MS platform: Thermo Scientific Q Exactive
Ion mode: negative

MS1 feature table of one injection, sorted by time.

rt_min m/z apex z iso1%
3.82 356.942 2.9e4 - -
3.82 264.161 2.7e4 - -
3.82 186.959 2.6e4 - -
3.82 147.023 2.3e4 - -
3.82 149.994 2.0e4 - -
3.82 309.171 1.9e4 - -
3.82 240.060 1.8e4 - -
3.82 224.028 1.8e4 - -
3.82 352.217 1.5e4 - -
3.82 206.163 1.5e4 - -
3.82 126.056 1.5e4 - -
3.82 91.022 1.4e4 - -
3.83 158.956 5.6e4 - -
3.84 403.307 5.8e4 - -
3.84 397.333 5.5e4 - -
3.84 375.276 4.8e4 - -
3.84 397.352 4.7e4 - -
3.84 181.992 4.3e4 - -
3.84 343.286 3.4e4 - -
3.84 117.004 3.2e4 - -
3.84 329.270 3.0e4 - -
3.84 303.997 2.9e4 - -
3.84 613.542 2.6e4 - -
3.84 133.992 2.0e4 - -
3.84 137.941 1.7e4 - -
3.85 391.289 5.9e4 - -
3.85 298.157 5.7e4 - -
3.85 162.940 4.6e4 - -
3.85 135.945 3.9e4 - -
3.85 487.328 3.4e4 - -
3.85 321.211 2.7e4 - -
3.85 163.113 2.7e4 - -
3.85 307.078 2.5e4 - -
3.85 199.007 2.5e4 - -
3.85 277.217 2.5e4 - -
3.85 337.206 2.5e4 - -
3.85 95.952 2.2e4 - -
3.85 453.395 2.1e4 - -
3.85 281.098 1.9e4 - -
3.85 299.149 1.8e4 - -
